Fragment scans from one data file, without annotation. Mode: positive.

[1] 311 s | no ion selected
190.10  14%, 191.50  9%, 192.90  14%, 202.00  9%, 202.20  9%, 203.90  18%, 204.40  9%, 207.80  9%, 212.10  9%, 214.40  9%,
221.50  9%, 223.50  14%, 229.94  91%, 230.22  100%, 230.45  86%, 231.20  18%, 231.47  23%, 244.20  14%, 245.10  27%, 261.70  14%,
262.15  59%, 262.46  23%, 263.80  18%, 280.41  14%, 294.10  14%, 297.90  14%, 302.70  14%, 382.10  14%

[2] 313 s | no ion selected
187.40  8%, 190.28  8%, 193.30  8%, 195.20  8%, 197.90  8%, 198.40  8%, 200.30  8%, 205.40  12%, 212.70  20%, 213.11  12%,
213.40  12%, 229.20  12%, 229.75  12%, 230.11  76%, 230.35  100%, 231.18  20%, 231.54  20%, 240.30  16%, 261.75  12%, 261.90  72%,
262.11  52%, 262.40  20%, 263.10  12%, 284.80  16%, 295.80  12%, 299.00  16%, 360.20  12%, 401.10  12%

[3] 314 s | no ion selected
186.80  7%, 189.97  17%, 199.20  13%, 202.30  10%, 203.00  10%, 204.80  10%, 205.20  10%, 212.90  10%, 213.36  13%, 213.90  13%,
218.06  10%, 225.60  10%, 230.04  97%, 230.35  100%, 231.15  13%, 231.60  10%, 232.90  10%, 249.80  10%, 261.65  10%, 261.84  53%,
262.05  53%, 262.26  70%, 263.00  23%, 263.30  10%, 276.40  10%, 299.10  10%, 306.40  13%, 349.00  10%

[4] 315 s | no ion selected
189.93  11%, 190.23  11%, 190.36  8%, 195.10  8%, 202.40  8%, 212.96  8%, 214.04  11%, 217.70  8%, 222.07  11%, 228.10  14%,
230.17  69%, 230.49  56%, 231.15  14%, 231.37  11%, 231.60  8%, 241.20  8%, 249.80  8%, 250.90  14%, 257.90  8%, 261.96  100%,
262.25  97%, 263.10  14%, 263.50  8%, 264.40  11%, 270.00  8%, 273.20  8%, 360.21  11%, 372.30  11%

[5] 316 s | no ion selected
190.00  5%, 202.40  5%, 204.00  6%, 204.30  5%, 208.00  5%, 211.10  5%, 212.93  11%, 213.10  6%, 219.90  5%, 221.50  5%,
222.10  5%, 229.94  39%, 230.19  53%, 230.43  52%, 231.00  6%, 231.23  11%, 231.50  5%, 258.40  5%, 259.00  6%, 261.95  58%,
262.20  100%, 262.96  6%, 263.37  16%, 275.80  6%, 278.30  5%, 294.40  6%, 357.80  5%, 362.10  5%

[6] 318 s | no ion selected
194.30  8%, 195.01  6%, 196.00  8%, 204.50  6%, 212.74  12%, 212.95  23%, 213.40  25%, 218.20  10%, 230.01  29%, 230.21  38%,
230.43  46%, 230.94  6%, 231.10  8%, 231.35  13%, 239.80  6%, 244.30  8%, 256.34  6%, 262.02  100%, 262.30  88%, 262.85  8%,
262.91  12%, 263.24  13%, 263.50  10%, 280.80  6%, 286.50  6%, 293.00  6%, 297.60  17%, 381.20  8%

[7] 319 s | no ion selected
187.40  3%, 190.00  3%, 193.40  5%, 197.20  3%, 200.50  3%, 205.20  6%, 205.40  3%, 212.85  7%, 213.08  12%, 213.26  11%,
217.94  3%, 227.94  3%, 230.10  49%, 230.37  32%, 230.94  4%, 231.27  6%, 232.10  3%, 240.10  3%, 240.60  3%, 246.10  3%,
248.10  3%, 252.20  3%, 262.19  100%, 262.89  6%, 263.30  8%, 263.60  3%, 269.80  3%, 272.10  5%

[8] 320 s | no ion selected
186.40  7%, 190.00  13%, 201.20  9%, 202.12  9%, 203.70  9%, 204.12  9%, 212.97  37%, 213.30  24%, 228.23  11%, 229.95  57%,
230.21  83%, 230.40  61%, 230.94  9%, 231.30  7%, 236.10  7%, 247.90  9%, 248.20  7%, 255.40  7%, 259.20  9%, 261.90  83%,
262.18  100%, 262.98  9%, 263.40  7%, 291.00  7%, 305.80  7%, 322.00  7%, 350.06  9%, 405.40  7%

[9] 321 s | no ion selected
201.90  9%, 202.28  14%, 202.60  14%, 204.00  9%, 204.37  11%, 210.06  9%, 210.50  9%, 212.84  37%, 213.08  29%, 228.10  11%,
229.85  51%, 230.00  80%, 230.26  100%, 230.48  71%, 231.47  20%, 232.20  9%, 232.40  11%, 247.70  9%, 256.00  9%, 258.80  17%,
259.10  11%, 262.04  57%, 262.29  43%, 263.00  9%, 264.10  9%, 300.70  9%, 347.10  9%, 350.00  9%

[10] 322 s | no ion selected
190.20  11%, 192.80  11%, 202.30  14%, 204.20  14%, 212.71  18%, 213.08  39%, 213.32  32%, 218.04  11%, 223.17  18%, 227.60  11%,
227.86  18%, 228.22  14%, 229.83  14%, 230.05  75%, 230.28  100%, 231.40  18%, 231.56  14%, 248.30  14%, 249.30  11%, 255.50  11%,
259.60  11%, 259.80  11%, 261.70  25%, 262.01  29%, 262.21  43%, 263.26  11%, 304.10  11%, 332.30  11%

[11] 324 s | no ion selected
187.36  11%, 193.80  15%, 196.30  11%, 202.10  15%, 202.60  15%, 204.03  19%, 204.20  30%, 206.30  11%, 212.98  44%, 213.19  33%,
227.94  15%, 228.11  19%, 228.30  30%, 229.92  59%, 230.11  70%, 230.24  100%, 231.03  19%, 231.30  22%, 253.30  22%, 258.98  19%,
259.20  15%, 261.20  15%, 261.90  22%, 262.12  26%, 262.40  30%, 360.00  30%, 410.40  15%, 419.40  15%

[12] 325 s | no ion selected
190.30  14%, 192.80  29%, 193.40  14%, 195.20  19%, 198.10  29%, 200.05  14%, 201.50  29%, 201.94  14%, 202.07  24%, 202.34  19%,
202.46  24%, 204.36  14%, 210.30  14%, 212.20  14%, 212.64  14%, 216.20  24%, 227.90  38%, 228.24  24%, 230.01  71%, 230.21  100%,
230.50  76%, 232.40  19%, 258.73  33%, 259.12  24%, 259.26  29%, 262.12  24%, 280.30  24%, 350.40  19%

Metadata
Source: Homo sapiens
Mass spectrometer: ABI Sciex 5500 QTrap
Material: breast cancer cells
Method: HILIC, ZIC-HILIC, triple-quadrupole precursor ion scan m/z 85
Time: 24 h
Dose: 1 nM
Medium: RPMI-1640 with 10% dialyzed FBS
Treatment: TVB-2640
Strain: BT-474
Study: Relative concentrations of acylcarnitines in BT-474 cells treated with FASN inhibitors TVB-2640 and TVB-3166
